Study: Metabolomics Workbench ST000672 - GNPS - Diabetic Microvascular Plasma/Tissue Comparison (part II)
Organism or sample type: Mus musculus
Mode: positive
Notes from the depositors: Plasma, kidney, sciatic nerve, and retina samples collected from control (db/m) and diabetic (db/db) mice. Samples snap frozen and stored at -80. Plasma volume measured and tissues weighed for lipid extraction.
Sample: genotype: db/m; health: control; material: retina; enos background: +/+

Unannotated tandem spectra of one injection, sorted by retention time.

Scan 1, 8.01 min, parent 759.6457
strong (>30%): 184.0738
medium (5-30%): 618.5896 699.4637 358.1691 617.5878
weak (<5%): 185.0738 367.3188 368.3226 605.5402

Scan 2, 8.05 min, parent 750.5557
strong (>30%): 184.0725 668.5289 88.1136
medium (5-30%): 185.0758 390.2736 186.0764 667.5149 387.2911
weak (<5%): 364.2605 349.2529 532.3625 361.2733

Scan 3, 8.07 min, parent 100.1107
strong (>30%): 55.0573 83.0880
medium (5-30%): 59.0620 58.0696

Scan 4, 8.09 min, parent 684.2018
strong (>30%): 684.1975
medium (5-30%): 429.0882 341.0175 355.0700 221.0832
weak (<5%): 281.0506 489.0559 266.9996 147.0642 207.0282 400.9922 324.9855 400.9758 682.0039

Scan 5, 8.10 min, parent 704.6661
strong (>30%): 704.6642
medium (5-30%): 59.0629
weak (<5%): 313.2733 628.5991 184.0739 646.6137 392.2986 702.4462 563.5416 610.5955 262.2573 628.6237

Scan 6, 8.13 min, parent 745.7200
strong (>30%): 628.6030 646.6115 184.0716
medium (5-30%): 262.2499 100.1128 610.5831 185.0750 264.2734 630.5543 604.5237
weak (<5%): 598.6013

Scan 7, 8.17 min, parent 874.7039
strong (>30%): 689.6422 816.6465
medium (5-30%): 184.0725

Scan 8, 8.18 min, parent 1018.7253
strong (>30%): 1018.7201
medium (5-30%): 184.0728
weak (<5%): 1015.4662 125.0001 708.4949

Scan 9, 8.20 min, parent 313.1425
strong (>30%): 149.0244 91.0562 313.1405
medium (5-30%): 205.0851
weak (<5%): 296.1858 212.1456 88.1162

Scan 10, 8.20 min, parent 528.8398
strong (>30%): 367.1936 528.8397
medium (5-30%): 507.3515

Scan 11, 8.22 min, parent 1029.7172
strong (>30%): 1018.7225
medium (5-30%): 1029.7106 857.6420 981.6317
weak (<5%): 184.0734 1019.7267

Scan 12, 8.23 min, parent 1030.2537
strong (>30%): 1019.7272 1018.7222
medium (5-30%): 981.6371 184.0737 857.6401 982.6366 858.6423 1020.7300
weak (<5%): 651.5311

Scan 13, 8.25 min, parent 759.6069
strong (>30%): 759.6105
medium (5-30%): 368.3247 367.3199 618.5880 184.0733 392.2929 393.2951
weak (<5%): 339.2912 340.2915 420.3221 421.3273 741.5908 370.3412 369.3368

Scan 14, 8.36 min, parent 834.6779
strong (>30%): 834.6689
medium (5-30%): 184.0729
weak (<5%): 831.9561 693.6216

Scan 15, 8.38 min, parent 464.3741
strong (>30%): 464.3682 74.0980
medium (5-30%): 88.1117 363.1895
weak (<5%): 102.1251 343.0157 341.0301

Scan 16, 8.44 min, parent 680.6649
strong (>30%): 680.6672
medium (5-30%): 663.4540 59.0630 607.3927
weak (<5%): 604.5975 551.3304 495.2643 264.2674 381.3021 678.4929 439.1985 581.6166 512.2426 495.2995

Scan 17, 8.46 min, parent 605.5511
strong (>30%): 605.5505
medium (5-30%): 264.2686 265.2711 587.5908
weak (<5%): 282.2751 283.2791 253.2660 341.3573 603.6074 603.6516 267.2636 264.2907 575.5885 603.6750

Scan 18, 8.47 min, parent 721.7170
strong (>30%): 604.5994 721.7167 580.5386
medium (5-30%): 606.5490 264.2684 622.6147 586.5969 59.0622 321.2135 630.6030 630.6264
weak (<5%): 184.0721 185.0766 252.2663

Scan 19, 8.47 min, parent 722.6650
strong (>30%): 605.6053 722.6718 623.6211
medium (5-30%): 607.5471 264.2672 100.1140 604.6033 705.5064 705.4863 607.5665 601.5707 265.2722 623.5936 59.0650

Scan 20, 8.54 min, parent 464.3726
strong (>30%): 464.3708 74.0976
medium (5-30%): 447.1222 88.1126 343.0094 341.0186
weak (<5%): 149.0240 429.0901 431.0779 102.1263 59.0632 431.0917

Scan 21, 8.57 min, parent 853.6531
strong (>30%): 853.6567
medium (5-30%): 712.6322 794.5751
weak (<5%): 184.0722 670.5850 794.5076 835.5328 850.9381 766.5355 711.6173 459.2211 185.0824 162.9545

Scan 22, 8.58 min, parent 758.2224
strong (>30%): 758.2186
medium (5-30%): 281.0526 503.1125 429.0893 341.0207
weak (<5%): 415.0370 355.0725 184.0726 221.0831 147.0675 326.9568 207.0312 575.5159 295.1001

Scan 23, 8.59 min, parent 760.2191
strong (>30%): 760.2220 184.0731
medium (5-30%): 281.0537 505.1044 758.1580 431.0893
weak (<5%): 415.0357 355.0654

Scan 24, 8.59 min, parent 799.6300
strong (>30%): 799.6381 391.2840 392.2863
medium (5-30%): 149.0233 740.5538 279.1587 740.5844 167.0345
weak (<5%): 150.0254 409.3058 184.0720 71.0865 740.4814 132.1435

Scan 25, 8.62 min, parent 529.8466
strong (>30%): 367.1950 509.3649 529.8524
weak (<5%): 509.3968

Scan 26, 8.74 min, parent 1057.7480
strong (>30%): 1046.7571
medium (5-30%): 1057.7438 1009.6660 885.6696
weak (<5%): 184.0727 1047.7567

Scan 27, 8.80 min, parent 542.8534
strong (>30%): 367.1942 542.8557
medium (5-30%): 535.3819

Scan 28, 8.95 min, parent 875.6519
strong (>30%): 875.6491
medium (5-30%): 788.6166 690.6479
weak (<5%): 184.0726 689.6398 817.6481

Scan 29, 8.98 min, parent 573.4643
strong (>30%): 573.4682 367.1940 543.3581
medium (5-30%): 59.0629 368.2003 500.4394 536.3795 543.8664 542.8568
weak (<5%): 535.3915 551.3489 453.1905 368.1840 543.8418

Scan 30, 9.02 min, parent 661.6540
strong (>30%): 626.6124
medium (5-30%): 661.6579 346.3337 360.3520 423.4269
weak (<5%): 395.4048

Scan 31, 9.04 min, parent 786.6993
strong (>30%): 786.6995 184.0732
medium (5-30%): 88.1135
weak (<5%): 727.5062 784.1083 603.5027 699.5972 699.5021 743.4725 645.4643 603.5248 429.3150

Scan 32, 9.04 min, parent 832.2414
strong (>30%): 832.2337
medium (5-30%): 355.0687 184.0739 649.5094 815.2057
weak (<5%): 281.0486 503.1256 647.5914 415.0371 221.0818 267.0042 341.0095 429.1046 774.5787

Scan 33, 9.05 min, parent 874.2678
strong (>30%): 689.6451
medium (5-30%): 874.2560 816.6918 816.6451 787.4551 787.6008 786.6070

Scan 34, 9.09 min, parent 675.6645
strong (>30%): 640.6269
medium (5-30%): 360.3514 675.6639

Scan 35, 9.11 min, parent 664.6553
strong (>30%): 664.6469
medium (5-30%): 646.6520 629.5389 496.2680 608.3958 552.3314
weak (<5%): 647.5432 264.2711 549.4868 551.3271 577.4321 292.3016 495.2647 440.2030

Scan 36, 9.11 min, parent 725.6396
strong (>30%): 725.6394
medium (5-30%): 666.4745 59.0630 627.5370
weak (<5%): 335.1197 542.5067 362.2867 364.2493 335.1363 542.4877 665.4518 665.4896 413.2530 362.2731

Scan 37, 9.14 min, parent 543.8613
strong (>30%): 367.1937 543.8632
medium (5-30%): 537.3961
weak (<5%): 368.1904 163.0175

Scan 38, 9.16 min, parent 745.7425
strong (>30%): 745.7379 88.1139
medium (5-30%): 184.0733 88.0763 604.5439
weak (<5%): 630.5572 281.1869 475.3137 59.0647 685.6323 623.4832 623.5043 576.4849

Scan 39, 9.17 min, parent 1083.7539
strong (>30%): 1070.7516 1025.7755 1083.7688
medium (5-30%): 887.6876 1011.6772 1037.6741
weak (<5%): 1069.7444 1071.7509 1024.7435 913.6872

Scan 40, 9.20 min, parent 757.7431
strong (>30%): 757.7422
medium (5-30%): 100.1131 697.5866
weak (<5%): 337.2415 698.4791 338.2443 83.0868 574.4855

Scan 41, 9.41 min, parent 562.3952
strong (>30%): 562.3975
medium (5-30%): 88.1127 544.4045
weak (<5%): 527.4569 504.3161 359.1692 343.1764 545.4605 527.2511 504.1932 502.1267 502.3197 502.1046 201.1668

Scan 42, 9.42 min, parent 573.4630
strong (>30%): 573.4681 367.1955
medium (5-30%): 59.0638 543.8558 550.3384 543.3594 537.3889 368.1960
weak (<5%): 537.4078

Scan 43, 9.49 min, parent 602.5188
strong (>30%): 602.5156 88.1133
medium (5-30%): 212.1207
weak (<5%): 417.2713 416.2725 135.0543 555.2696 507.1602 385.3235 383.3128 222.0829 584.3784 543.2640 525.2145

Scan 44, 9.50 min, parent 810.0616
strong (>30%): 184.0709 627.5372 751.5303
medium (5-30%): 626.5155 88.1130 750.5511 695.5161 793.4390 592.5750 751.5027 750.5396 311.2283 695.4901
weak (<5%): 791.9052

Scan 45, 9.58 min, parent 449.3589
strong (>30%): 59.0631

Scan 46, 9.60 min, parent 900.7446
strong (>30%): 900.7355
medium (5-30%): 555.4737 841.4785 717.4813 813.6215 883.7115
weak (<5%): 715.6594 865.7015 800.6185 744.5786 793.5558 842.6494 184.0724 854.6876

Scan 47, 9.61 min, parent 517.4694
strong (>30%): 517.4728
weak (<5%): 457.2787 123.1157 480.9344 434.2707 88.1165 444.3862 515.8178 500.3841 499.3159 480.9064 430.2930 143.0167 59.0633

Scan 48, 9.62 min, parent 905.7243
strong (>30%): 905.7291
weak (<5%): 59.0631 845.5897 845.5380 788.6183 184.0729 818.6441 847.8236 760.5793 845.4617 818.5827 756.5431 628.5330 818.7059

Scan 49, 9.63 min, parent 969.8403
strong (>30%): 969.8329
medium (5-30%): 184.0733
weak (<5%): 713.5992 685.5521 910.6435 786.6519 913.7877 713.6283 952.6811 910.6093

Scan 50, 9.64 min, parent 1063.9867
strong (>30%): 1063.9803
medium (5-30%): 976.7663
weak (<5%): 975.7636 1046.9574 990.8867 184.0713

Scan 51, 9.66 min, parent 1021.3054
strong (>30%): 1021.3022
medium (5-30%): 184.0729
weak (<5%): 185.0789 59.0630 1017.4688 996.7557 1018.4754

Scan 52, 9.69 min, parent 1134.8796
strong (>30%): 1076.7906 1047.7594
weak (<5%): 1046.7533 184.0737

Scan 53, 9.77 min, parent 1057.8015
strong (>30%): 1057.8077
medium (5-30%): 999.7651 972.7145 999.7377 1046.7435 972.6970
weak (<5%): 972.5439 1040.6644 997.6766 1007.7369 904.5886 59.0612 998.7402 999.6904

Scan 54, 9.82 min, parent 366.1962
strong (>30%): 279.0941 88.1141
medium (5-30%): 201.0464 366.1963
weak (<5%): 279.1217 102.1282 349.2539 283.2089 282.1837 278.2090 203.0534 331.1382

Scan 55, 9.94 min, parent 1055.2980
strong (>30%): 1055.2939
medium (5-30%): 973.7324 355.0715 885.6685
weak (<5%): 281.0500 973.6944 356.0705 282.0484 504.1121 184.0749 503.1143 1038.2576 717.5037 429.0901

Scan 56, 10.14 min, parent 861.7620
strong (>30%): 861.7520
medium (5-30%): 760.5803
weak (<5%): 676.6318 59.0631 573.4850 575.5039 184.0728 563.5010 564.4995 562.4906 602.5235 549.4908 547.4643 859.0181

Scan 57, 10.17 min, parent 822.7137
strong (>30%): 549.4864 735.5744 551.4991 577.5146 477.4470 523.4678
medium (5-30%): 734.5696 548.4774 550.4976 535.4789 184.0753 259.2468 346.2744 578.5216

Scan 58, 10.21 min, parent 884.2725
strong (>30%): 884.2828
medium (5-30%): 579.8184 580.8278 611.8774 581.8339 612.8835 613.8809
weak (<5%): 578.8079 610.8719 699.5342 580.8674 582.8345 551.4926 881.4416

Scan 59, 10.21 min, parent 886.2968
strong (>30%): 886.2936 581.8345
medium (5-30%): 613.8904
weak (<5%): 582.8354 580.8304 612.8743 601.5129 614.8932 883.4706

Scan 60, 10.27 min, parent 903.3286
strong (>30%): 903.3254 598.8654
medium (5-30%): 597.8634 614.8943 613.8895
weak (<5%): 599.8712
